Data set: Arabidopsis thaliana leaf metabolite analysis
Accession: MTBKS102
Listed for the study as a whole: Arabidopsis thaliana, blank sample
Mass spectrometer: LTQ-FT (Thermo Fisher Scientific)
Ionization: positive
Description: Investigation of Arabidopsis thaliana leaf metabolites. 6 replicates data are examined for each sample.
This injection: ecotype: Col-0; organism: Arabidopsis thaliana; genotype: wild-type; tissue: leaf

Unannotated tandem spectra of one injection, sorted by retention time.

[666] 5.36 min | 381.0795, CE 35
strong (>30%): 247.9323 311.9267
medium (5-30%): 247.0630 262.0208 312.9650 314.1334 361.9835
weak (<5%): 273.9817

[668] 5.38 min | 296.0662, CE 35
strong (>30%): 237.0717
medium (5-30%): 238.0523 259.8662

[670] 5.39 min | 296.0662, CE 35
strong (>30%): 237.0065
weak (<5%): 238.0977

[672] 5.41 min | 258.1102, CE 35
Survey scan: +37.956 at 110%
strong (>30%): 184.2182 222.9559 238.9075
medium (5-30%): 130.1024 141.1280 159.0161 185.1546 187.0758 199.1032 203.1261 207.9045 215.2706 241.1876

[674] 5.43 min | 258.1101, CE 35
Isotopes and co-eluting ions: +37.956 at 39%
strong (>30%): 222.9826 239.1084 240.2011
medium (5-30%): 124.9610 133.0757 134.0049 159.1375 161.0604 183.9188 191.0728 199.1922 200.2138 201.1702 211.1504 215.0596 224.1284 230.2448 242.0438
weak (<5%): 217.2429

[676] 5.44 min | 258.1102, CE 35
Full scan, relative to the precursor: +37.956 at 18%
strong (>30%): 159.0371 184.2185 215.1020 223.1284 239.0917 240.0236
medium (5-30%): 149.1467 174.8715 185.0125 198.0400 198.9337 212.0663 214.0415 221.2535 222.2665 229.2656 241.1964 242.2438
weak (<5%): 180.9447 194.9402 197.2509

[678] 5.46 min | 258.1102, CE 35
strong (>30%): 159.0316 222.9168
medium (5-30%): 113.8394 124.8841 128.0691 160.9992 184.0126 199.1246 211.0643 215.2536 216.2280 224.2242 229.0501 238.9525 240.1022 241.0204
weak (<5%): 188.1316 230.0586

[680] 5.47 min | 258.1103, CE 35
strong (>30%): 159.0826 223.1613 240.0312
medium (5-30%): 95.0770 145.1502 161.0678 175.9241 181.1237 184.1752 193.1746 199.1725 203.1770 215.1509 241.2899 242.0394

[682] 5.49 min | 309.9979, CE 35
strong (>30%): 244.0415 245.9854 267.9519 282.0239
medium (5-30%): 176.9660 201.9988 203.9756 208.0382 209.1443 212.9257 244.9935 247.0518 267.1301 269.0073 280.0651 281.0563 282.9767
weak (<5%): 174.9808 210.1094 292.2396 292.8908

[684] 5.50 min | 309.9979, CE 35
strong (>30%): 244.0413 246.0483 267.9695 282.0129
medium (5-30%): 175.0856 177.0687 201.9548 203.9632 209.2059 211.1245 213.0084 245.0605 247.0903 267.1034 268.9910 279.9732 281.0071 283.0541 292.1318
weak (<5%): 208.1484 210.1503 240.0313 292.9157

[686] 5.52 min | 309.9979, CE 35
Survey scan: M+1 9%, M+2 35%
strong (>30%): 243.9784 246.0310 267.9786 282.0356
medium (5-30%): 177.0745 202.0871 203.9647 209.1986 211.1624 212.8532 245.0820 247.0560 267.1846 269.0335 281.1043 283.0286 292.1415
weak (<5%): 175.1334 210.1796 292.9792

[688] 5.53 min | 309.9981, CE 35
strong (>30%): 244.0465 246.0465 267.9559 282.0350
medium (5-30%): 177.1020 202.0591 204.1012 208.0563 209.1254 212.8195 245.0627 247.0591 267.1297 269.0618 280.0045 281.1769 283.0200 292.1259 293.0224
weak (<5%): 175.0523 210.1747

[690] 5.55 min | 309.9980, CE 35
strong (>30%): 244.0434 246.0194 267.9387 281.9925
medium (5-30%): 174.9971 177.0342 202.0199 204.0866 208.1918 209.1078 210.0926 212.8830 245.1230 247.0276 266.9773 269.0315 280.0271 281.1241 283.0001 292.1975
weak (<5%): 203.1000 265.9920

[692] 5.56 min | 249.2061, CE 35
strong (>30%): 173.0622
medium (5-30%): 115.0171 174.1630 175.1024 231.0373

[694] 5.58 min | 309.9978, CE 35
strong (>30%): 244.0242 246.0328 267.9704 282.1160
medium (5-30%): 175.0189 177.0433 202.0985 203.1763 204.0973 208.1012 209.1275 210.1269 245.0293 247.0394 267.1496 269.0153 281.1882 283.0854 292.2136
weak (<5%): 280.0461

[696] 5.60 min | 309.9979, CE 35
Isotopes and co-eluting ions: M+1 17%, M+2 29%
strong (>30%): 244.0736 246.1142 267.9466 282.0026
medium (5-30%): 175.1060 177.0686 202.0874 203.2026 204.1260 208.0549 209.0788 210.1365 245.1596 247.1059 267.1204 269.0471 279.9751 281.0492 283.0083
weak (<5%): 292.0947

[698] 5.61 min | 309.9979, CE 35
strong (>30%): 243.9994 246.0427 267.9959 282.0286
medium (5-30%): 174.9540 176.9941 201.9557 203.1356 204.0862 208.1778 209.2143 245.0468 247.0466 267.1729 269.0872 280.0578 281.1427 283.1151

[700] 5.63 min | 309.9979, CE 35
strong (>30%): 244.0470 246.0077 267.9440 281.9974
medium (5-30%): 175.0226 177.1077 201.9861 203.0278 203.9653 209.0979 245.0041 247.0267 265.9707 266.9761 280.0472 281.0318 283.0718
weak (<5%): 210.1001 211.1315 269.0312

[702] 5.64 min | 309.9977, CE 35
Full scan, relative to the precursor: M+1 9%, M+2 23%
strong (>30%): 244.0301 246.0662 267.9999 281.9845
medium (5-30%): 175.0328 177.1498 201.9823 204.0237 208.0698 209.0711 245.2095 247.1911 267.1062 269.0280 280.0432 281.2597 283.0648
weak (<5%): 202.9522 210.0028 211.2294 224.9663 239.8985

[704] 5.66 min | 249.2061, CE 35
strong (>30%): 172.9872
medium (5-30%): 115.0322 117.1552 175.0933 231.0111

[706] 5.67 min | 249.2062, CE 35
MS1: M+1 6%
strong (>30%): 115.0273 173.0339
medium (5-30%): 175.0135 231.1553

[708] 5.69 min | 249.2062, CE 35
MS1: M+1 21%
strong (>30%): 173.0368
medium (5-30%): 115.0255 117.0272 231.0643
weak (<5%): 175.1261

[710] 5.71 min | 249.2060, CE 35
strong (>30%): 115.0418 173.0611
medium (5-30%): 175.0611 231.0150

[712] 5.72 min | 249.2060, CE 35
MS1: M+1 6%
strong (>30%): 115.0342 173.0279
medium (5-30%): 101.1047 175.1516 231.1737

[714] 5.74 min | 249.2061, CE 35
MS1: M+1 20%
strong (>30%): 115.0060 173.0685
medium (5-30%): 117.0767 174.0792 175.1504 230.8574

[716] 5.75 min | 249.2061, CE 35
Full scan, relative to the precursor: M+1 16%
strong (>30%): 173.1318
medium (5-30%): 101.0845 117.1467 174.1093 175.0464 231.1719

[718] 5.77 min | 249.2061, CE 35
strong (>30%): 115.0043 173.0194
medium (5-30%): 117.0214 174.0846 175.0781 231.1571

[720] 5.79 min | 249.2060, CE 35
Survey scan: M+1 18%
strong (>30%): 115.0379 173.0586
medium (5-30%): 174.1464 175.0323 231.1386

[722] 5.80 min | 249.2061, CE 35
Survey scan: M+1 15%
strong (>30%): 173.0318
medium (5-30%): 101.1037 115.0907 175.0683 231.1583
weak (<5%): 174.2007

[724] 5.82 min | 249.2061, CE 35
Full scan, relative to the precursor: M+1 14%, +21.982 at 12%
strong (>30%): 173.0303
medium (5-30%): 101.1120 115.0957 174.1646 175.1402 231.0886

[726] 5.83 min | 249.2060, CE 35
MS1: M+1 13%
strong (>30%): 173.0637
medium (5-30%): 114.9521 175.1225
weak (<5%): 231.1245

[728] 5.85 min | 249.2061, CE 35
strong (>30%): 115.0144 173.0443
medium (5-30%): 117.1452 174.1759 175.0933 230.9548
weak (<5%): 101.1238

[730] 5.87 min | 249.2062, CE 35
strong (>30%): 115.0257 173.0322
medium (5-30%): 117.0838 174.1396 175.0756 231.1290

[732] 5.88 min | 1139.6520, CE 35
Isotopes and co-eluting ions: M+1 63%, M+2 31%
strong (>30%): 1081.5352 1082.5675 1121.5935
medium (5-30%): 1083.6578 1122.6315

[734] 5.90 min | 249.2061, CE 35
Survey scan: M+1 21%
strong (>30%): 115.0217 173.0000
medium (5-30%): 175.1131 230.8528
weak (<5%): 174.0595

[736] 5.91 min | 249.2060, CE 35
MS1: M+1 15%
strong (>30%): 173.0234
medium (5-30%): 101.0287 115.0586 231.1856
weak (<5%): 175.0999

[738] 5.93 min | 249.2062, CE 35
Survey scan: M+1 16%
strong (>30%): 114.9717 173.0526
medium (5-30%): 174.1155 175.1469 231.1171

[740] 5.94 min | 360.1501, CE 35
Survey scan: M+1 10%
strong (>30%): 324.7034 342.8823
medium (5-30%): 198.1342 276.7014 288.9211 306.9363 323.6562 342.2494
weak (<5%): 180.0708

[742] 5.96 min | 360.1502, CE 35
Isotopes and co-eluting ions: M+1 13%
strong (>30%): 324.7625 342.8050
medium (5-30%): 198.0528 276.8452 288.8666 306.8970 323.9540 342.0994
weak (<5%): 180.0874

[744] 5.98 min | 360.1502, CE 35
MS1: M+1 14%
strong (>30%): 324.7923 342.8000
medium (5-30%): 180.1004 198.0963 276.8902 289.0992 306.9186 323.9714 342.1419

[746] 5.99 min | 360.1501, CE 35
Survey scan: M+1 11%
strong (>30%): 324.1630 324.8229 342.8033
medium (5-30%): 180.0860 198.1581 289.0769 306.9399 342.0432
weak (<5%): 276.7969

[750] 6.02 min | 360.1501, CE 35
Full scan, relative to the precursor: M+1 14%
strong (>30%): 324.7835 342.9597
medium (5-30%): 180.1284 198.0321 288.9817 306.9970 324.1426 342.1274

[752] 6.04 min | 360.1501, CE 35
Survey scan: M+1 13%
strong (>30%): 324.9410 342.6922
medium (5-30%): 180.1664 198.1559 288.8911 306.9497 323.9641
weak (<5%): 276.8300 306.1267

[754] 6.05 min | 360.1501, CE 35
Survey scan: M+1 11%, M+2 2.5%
strong (>30%): 324.7508 342.7563
medium (5-30%): 198.1602 289.0500 323.9102 342.1101
weak (<5%): 180.1660

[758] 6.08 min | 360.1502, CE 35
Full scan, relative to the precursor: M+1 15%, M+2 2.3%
strong (>30%): 342.2228 342.8954
medium (5-30%): 163.0275 180.0826 198.0857 276.7497 289.0304 306.9621
weak (<5%): 259.0428 305.8425

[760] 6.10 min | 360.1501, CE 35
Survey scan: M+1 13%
strong (>30%): 324.8520 342.8531
medium (5-30%): 180.0910 198.1861 289.1440 306.2482 306.9122 323.9929 342.1458
weak (<5%): 163.0771 276.8345

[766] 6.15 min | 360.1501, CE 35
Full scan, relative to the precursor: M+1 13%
strong (>30%): 324.9559 342.2504 342.8607
medium (5-30%): 180.0964 198.2004 288.9818 306.2278 307.0096 324.1519
weak (<5%): 163.0971 258.8654

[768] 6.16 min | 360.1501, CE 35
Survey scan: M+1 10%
strong (>30%): 324.7542 342.8243
medium (5-30%): 180.0637 289.0806 306.7842 323.8660 342.0451
weak (<5%): 198.1413

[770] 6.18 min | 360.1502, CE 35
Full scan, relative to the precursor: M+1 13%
strong (>30%): 324.8140 342.8288
medium (5-30%): 198.1217 276.8042 289.0511 306.6929 324.0436 342.0453
weak (<5%): 180.0511

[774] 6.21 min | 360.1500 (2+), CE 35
strong (>30%): 324.7418 342.8499
medium (5-30%): 180.0992 198.0519 289.0825 306.7032 323.9058 342.0530
weak (<5%): 276.7050

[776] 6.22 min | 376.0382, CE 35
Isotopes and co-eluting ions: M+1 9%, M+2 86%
strong (>30%): 307.9474
medium (5-30%): 308.9053
